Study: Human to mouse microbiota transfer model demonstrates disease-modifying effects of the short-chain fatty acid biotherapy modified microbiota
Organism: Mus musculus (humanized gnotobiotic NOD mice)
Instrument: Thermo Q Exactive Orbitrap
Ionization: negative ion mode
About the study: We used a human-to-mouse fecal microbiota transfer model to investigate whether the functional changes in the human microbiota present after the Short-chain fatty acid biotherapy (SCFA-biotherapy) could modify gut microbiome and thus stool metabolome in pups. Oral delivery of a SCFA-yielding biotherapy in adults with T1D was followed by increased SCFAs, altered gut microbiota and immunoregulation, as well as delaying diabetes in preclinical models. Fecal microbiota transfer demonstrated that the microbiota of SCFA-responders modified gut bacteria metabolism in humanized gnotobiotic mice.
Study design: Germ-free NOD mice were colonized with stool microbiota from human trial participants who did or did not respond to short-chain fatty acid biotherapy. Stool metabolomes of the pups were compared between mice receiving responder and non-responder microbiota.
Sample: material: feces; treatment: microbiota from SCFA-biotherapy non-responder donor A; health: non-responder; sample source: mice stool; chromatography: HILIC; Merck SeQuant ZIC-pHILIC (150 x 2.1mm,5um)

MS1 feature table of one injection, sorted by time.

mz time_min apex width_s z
275.2018 4.27 1.1e6 14 -
242.1759 4.28 1.9e6 33 -
447.3116 4.28 1.8e6 14 -
512.2687 4.28 1.5e6 26 -
698.4088 4.30 1.9e6 17 -
275.1304 4.30 1.8e6 12 -
297.2796 4.30 1.2e6 25 -
309.2227 4.30 1.2e6 15 -
187.0970 4.31 1.6e6 20 -
265.2169 4.31 1.5e6 9 -
347.0767 4.31 1.3e6 4 -
320.2278 4.31 1.3e6 6 -
415.3571 4.31 1.2e6 10 -
250.1560 4.33 1.8e6 9 -
459.3753 4.33 1.7e6 47 -
369.2279 4.34 2.7e6 39 -
219.1752 4.34 2.4e6 36 -
94.9804 4.34 2.0e6 24 -
332.2517 4.34 1.7e6 24 -
251.2013 4.34 1.6e6 10 -
169.0868 4.34 1.1e6 14 -
595.3494 4.36 2.5e6 33 -
313.1084 4.36 1.9e6 28 -
289.1124 4.36 1.2e6 15 -
619.4209 4.36 1.2e6 11 -
459.3106 4.36 1.1e6 13 -
449.3267 4.37 2.0e6 25 -
405.1907 4.37 1.7e6 8 -
469.2559 4.37 1.3e6 7 -
496.2683 4.39 1.6e6 11 -
280.2198 4.39 1.4e6 14 -
467.3018 4.39 1.2e6 9 -
309.1457 4.39 1.2e6 8 -
374.1720 4.39 1.1e6 5 -
187.5901 4.40 1.2e6 33 -
277.1731 4.40 1.2e6 7 -
533.2997 4.40 9.7e5 14 -
325.2386 4.40 9.4e5 7 -
504.3399 4.42 2.3e6 38 -
593.3339 4.42 2.0e6 27 -
